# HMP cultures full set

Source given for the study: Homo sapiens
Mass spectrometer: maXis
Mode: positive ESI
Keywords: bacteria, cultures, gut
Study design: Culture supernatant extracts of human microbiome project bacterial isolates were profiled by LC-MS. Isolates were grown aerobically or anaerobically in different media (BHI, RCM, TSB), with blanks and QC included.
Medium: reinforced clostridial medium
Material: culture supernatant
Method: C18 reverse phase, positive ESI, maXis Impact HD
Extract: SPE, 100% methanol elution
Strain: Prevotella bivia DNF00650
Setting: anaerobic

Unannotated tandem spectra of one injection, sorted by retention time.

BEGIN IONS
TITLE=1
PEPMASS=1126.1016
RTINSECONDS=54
205.0979 100
188.0709 88
922.0057 40
146.0601 12
206.1004 9
923.0131 8
189.0751 8
144.0808 5
159.0908 5
170.0613 3
132.0814 3
789.9883 3
END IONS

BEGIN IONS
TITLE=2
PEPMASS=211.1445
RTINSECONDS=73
211.1465 100
141.1015 13
114.0927 12
154.0781 11
87.1041 9
138.0821 9
183.1494 9
127.0835 8
127.0316 8
193.0640 8
84.0814 7
112.0829 7
167.0789 7
187.0123 7
125.9866 7
138.1395 7
91.0529 7
195.0799 6
97.0806 5
165.1085 5
109.0629 5
119.0492 5
120.0799 5
176.0054 5
98.0497 3
END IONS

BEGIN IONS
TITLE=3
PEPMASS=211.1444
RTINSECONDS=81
211.1463 100
86.0966 11
183.1515 11
151.0555 10
194.1230 9
167.1439 8
179.0894 8
139.0951 6
149.0403 6
184.1486 6
138.0743 6
138.1274 6
166.1172 5
185.1696 5
114.0911 5
122.0974 5
98.0669 4
112.0911 4
192.1026 4
87.1000 4
97.0640 3
END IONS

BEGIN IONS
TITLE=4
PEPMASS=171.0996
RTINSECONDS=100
171.1012 100
114.0415 10
87.0530 9
149.0234 8
105.0675 6
155.0670 6
86.0573 5
140.1222 4
148.9771 3
END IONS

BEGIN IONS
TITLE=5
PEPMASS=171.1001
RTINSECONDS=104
171.1009 100
159.0551 18
151.0455 15
153.1276 14
148.9752 13
125.1070 13
143.1170 11
125.9863 11
137.0579 11
127.0309 10
101.0460 10
130.0096 10
168.0750 9
88.9529 7
END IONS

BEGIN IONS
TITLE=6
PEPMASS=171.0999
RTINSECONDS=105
171.0983 100
130.0064 14
155.0718 11
79.0510 10
85.0647 10
123.0481 9
86.0605 9
143.1185 9
169.0670 8
84.0801 7
132.0037 7
148.9776 6
147.0477 5
101.0417 5
END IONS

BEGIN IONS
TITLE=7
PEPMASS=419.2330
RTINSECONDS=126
187.1075 100
146.0271 68
155.0823 61
244.1284 32
129.1018 29
356.2064 20
171.0741 20
197.1033 20
419.2385 18
84.0800 17
326.1802 16
127.0908 15
273.0886 15
131.0794 15
326.6905 15
127.0763 14
253.1140 14
384.2095 13
115.0878 12
186.0892 12
223.1611 11
140.0859 11
120.0790 11
156.0753 11
178.0554 11
195.1179 11
208.1105 11
82.0665 10
112.0894 10
211.1367 10
141.1016 10
214.1290 10
274.1463 10
189.0870 10
277.1288 10
127.0461 9
END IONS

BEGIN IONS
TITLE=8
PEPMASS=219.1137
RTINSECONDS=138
120.0817 100
219.1142 79
191.1183 38
146.0988 15
188.0882 9
174.0975 8
100.0665 8
128.0584 7
103.0605 7
149.0596 7
174.0754 7
118.0663 6
162.0385 6
207.1131 6
202.1001 6
86.0975 6
144.0704 5
214.1335 5
121.0972 5
205.1019 5
121.0838 4
131.0507 4
116.0831 4
164.1190 4
172.0654 4
175.1016 4
112.0797 3
148.0731 3
END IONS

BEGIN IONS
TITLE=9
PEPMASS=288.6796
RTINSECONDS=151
116.0705 100
110.0709 100
251.1516 58
223.1554 43
86.0977 26
252.1517 12
178.1346 12
211.1441 9
117.0735 6
224.1577 6
111.0757 5
287.1403 4
128.1097 4
218.1253 3
183.1457 3
241.1902 3
95.0583 2
93.0453 2
100.0760 2
229.1510 2
138.0660 2
212.1059 2
206.1310 2
179.1359 2
END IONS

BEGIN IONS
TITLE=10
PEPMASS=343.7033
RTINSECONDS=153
229.1561 100
214.1311 41
142.0983 35
169.1090 24
112.0881 21
185.1648 18
183.1481 17
186.1358 16
156.0947 16
127.0863 16
120.0803 15
86.0977 15
311.1796 13
197.1028 13
157.1103 13
155.0804 11
140.0826 8
216.1333 7
230.1579 7
172.1102 7
217.1328 7
213.1599 6
215.1360 6
110.0655 6
310.1983 6
214.1620 5
129.1087 4
294.1517 4
144.0829 4
231.1638 4
98.0589 3
186.1709 3
132.1008 3
278.1572 3
84.0793 3
182.0912 3
END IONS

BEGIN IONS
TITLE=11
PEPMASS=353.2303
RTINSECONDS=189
353.2310 100
196.1356 13
351.2049 5
149.0467 3
202.1094 3
332.6510 3
309.0574 3
281.0746 2
258.0444 2
319.1110 2
179.0925 2
222.1380 2
84.9960 2
120.0768 2
150.0511 2
312.1794 2
167.1404 2
316.0998 2
158.0079 2
193.0971 2
234.0692 2
304.0988 2
307.0869 2
335.2094 2
83.0595 2
151.0781 2
119.0996 2
129.0652 2
322.1059 2
147.9976 2
162.0949 2
224.1462 2
229.0817 2
312.1988 2
336.6736 2
279.1172 2
END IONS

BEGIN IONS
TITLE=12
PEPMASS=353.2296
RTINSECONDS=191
353.2315 100
142.0642 20
351.1982 19
257.0930 18
235.1047 14
330.6503 12
178.0675 11
180.1368 11
74.9317 11
179.1140 11
332.8795 11
125.0079 10
278.0446 10
343.0203 10
93.0572 10
200.1658 10
306.1179 10
138.0579 9
321.1200 9
249.0348 9
120.0811 8
280.7599 8
325.0928 8
251.0872 8
256.0993 8
305.1008 8
139.0892 8
180.1216 8
287.0986 8
291.0115 7
177.1351 7
289.2194 7
191.0811 7
107.0500 6
161.1338 6
176.1012 6
END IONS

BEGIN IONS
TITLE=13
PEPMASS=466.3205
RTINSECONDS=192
412.2832 100
430.2986 40
413.2911 27
131.0816 22
337.2628 22
319.2469 21
211.1508 19
201.1634 17
209.1241 17
162.0828 16
319.1824 15
158.0747 15
183.1080 14
241.1983 14
235.0949 13
151.0759 12
304.1869 12
245.1985 12
401.6995 12
435.8639 12
124.0890 11
207.1537 11
241.1587 11
387.2008 11
293.2253 11
340.2136 11
181.1047 10
194.1090 10
225.1655 10
172.0954 10
201.0128 10
220.0262 10
311.1420 10
349.7524 10
126.0508 10
146.0706 10
END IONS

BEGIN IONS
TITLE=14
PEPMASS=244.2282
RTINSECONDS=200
226.2176 100
98.0613 92
214.2015 88
99.0808 71
163.1499 65
214.2309 61
172.1118 59
198.1343 59
232.0745 57
112.9789 55
129.0697 51
198.2173 49
209.1931 49
177.0140 47
127.0269 45
141.0522 45
198.0641 45
196.9768 43
131.0352 41
177.0869 41
196.0867 41
213.9832 41
120.0792 37
217.1261 37
167.0681 35
185.0426 35
161.0124 29
214.2640 29
END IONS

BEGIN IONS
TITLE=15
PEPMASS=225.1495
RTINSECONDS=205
225.1509 100
210.1250 14
206.1220 10
81.0790 8
98.0692 8
123.1197 7
152.0667 7
121.0625 6
93.0688 6
109.0644 6
159.9708 6
168.0939 6
121.0966 5
183.0664 5
115.9781 5
97.0701 4
184.2059 4
END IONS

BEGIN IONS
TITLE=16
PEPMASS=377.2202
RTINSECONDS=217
377.2224 100
375.2045 16
119.0822 15
192.9472 15
179.9033 14
197.1351 14
284.1130 14
170.1019 13
292.1568 12
263.0887 11
301.2179 10
329.1030 10
179.0770 10
359.0349 10
322.1687 10
229.1512 9
293.0425 9
333.1192 9
168.0847 8
181.0877 8
210.9950 8
362.8896 8
126.9966 7
375.7074 6
218.0773 5
374.4346 5
END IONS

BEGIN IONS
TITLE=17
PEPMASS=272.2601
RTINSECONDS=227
272.2601 100
257.1496 17
254.2463 14
159.0249 13
249.1130 11
86.0987 9
255.2531 8
111.0787 8
217.0019 8
242.2432 7
230.0864 7
269.8474 7
230.1443 6
105.0471 6
243.2371 6
81.0730 6
230.0386 5
82.0728 5
97.0372 5
109.1026 5
245.0333 5
236.2338 5
211.1429 4
248.8516 4
109.0237 4
226.2496 4
128.1491 3
215.0875 3
233.1222 3
END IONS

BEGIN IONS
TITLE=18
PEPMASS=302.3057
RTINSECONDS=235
302.3072 100
88.0713 10
243.1258 10
263.1663 9
245.0219 8
281.1480 7
300.6847 7
213.1062 7
259.0283 7
113.0582 6
241.0801 6
118.1235 6
266.2911 6
END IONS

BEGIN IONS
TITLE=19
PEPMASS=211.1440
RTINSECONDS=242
211.1465 100
98.0600 14
183.1479 9
118.1503 7
86.0929 7
166.0665 7
187.0774 7
209.1489 7
114.0898 6
115.1025 6
94.0003 6
205.0142 6
129.9862 5
127.0914 5
154.0710 5
138.1273 4
99.0676 4
END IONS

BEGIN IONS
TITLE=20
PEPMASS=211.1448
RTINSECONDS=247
211.1454 100
84.9594 25
98.0594 19
183.1485 18
162.0058 10
110.0611 10
107.0829 8
123.0385 8
193.0789 8
154.0651 8
86.0997 7
194.0832 7
END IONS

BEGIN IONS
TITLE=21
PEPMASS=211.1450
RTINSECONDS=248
211.1454 100
98.0597 15
194.1252 11
127.0524 10
86.0984 9
84.9586 9
166.1199 9
127.0920 7
154.0734 6
167.1201 6
188.9220 6
183.1493 5
125.9850 5
END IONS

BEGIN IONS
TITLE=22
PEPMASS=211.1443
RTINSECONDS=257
211.1467 100
114.0913 19
98.0601 11
99.0639 8
183.1274 7
167.1093 7
127.0857 6
158.0663 5
166.0885 5
155.0800 5
86.0641 5
176.9377 4
END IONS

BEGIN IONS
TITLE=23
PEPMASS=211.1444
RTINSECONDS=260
211.1457 100
86.0970 10
114.0910 7
115.0929 6
127.0815 5
168.9756 5
177.0608 5
82.0542 5
140.1401 5
154.0440 4
155.1534 4
183.1438 4
169.1346 4
END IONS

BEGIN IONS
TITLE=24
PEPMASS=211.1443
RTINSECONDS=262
211.1469 100
86.1003 13
138.1249 9
126.0722 7
158.0324 6
167.1584 6
155.0837 5
167.0114 5
194.1546 5
98.0619 5
154.0709 5
99.0811 4
161.0652 4
183.1467 4
183.0902 3
171.0183 2
END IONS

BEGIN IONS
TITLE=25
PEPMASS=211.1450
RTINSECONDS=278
211.1415 100
86.0963 34
154.0723 15
84.9613 13
98.0595 12
125.9823 9
125.0450 9
194.1194 9
112.0406 8
151.0387 7
112.9891 7
115.9596 7
138.1261 4
152.0248 4
END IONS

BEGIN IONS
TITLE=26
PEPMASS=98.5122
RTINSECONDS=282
87.0049 100
96.0101 49
88.0233 33
95.0120 13
89.0064 13
86.0030 12
END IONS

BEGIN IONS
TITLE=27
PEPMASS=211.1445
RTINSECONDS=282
211.1462 100
154.0700 19
82.9451 13
155.0622 12
138.1211 11
140.0509 10
184.1573 10
76.9271 8
114.0906 8
84.9561 7
151.1094 7
183.1497 7
86.0989 6
133.0847 6
131.9273 6
116.0020 5
106.9433 5
END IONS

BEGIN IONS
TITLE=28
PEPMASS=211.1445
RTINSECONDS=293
211.1462 100
86.0965 18
183.1548 13
131.0033 8
168.1318 6
174.0472 6
148.9486 5
182.0659 5
125.9915 5
84.9665 5
154.0734 4
184.1270 4
194.9669 4
151.0585 4
165.1009 4
98.9860 3
87.0460 3
169.0700 3
185.0117 3
152.9489 2
END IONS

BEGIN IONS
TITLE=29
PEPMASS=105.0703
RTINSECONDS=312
105.0703 100
79.0539 17
END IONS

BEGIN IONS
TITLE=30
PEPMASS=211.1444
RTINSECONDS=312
211.1454 100
114.0925 14
183.1510 14
86.0918 11
138.1273 10
167.1543 10
118.0062 8
143.9901 8
87.1119 7
154.0766 7
129.9857 5
98.0619 5
193.1138 5
END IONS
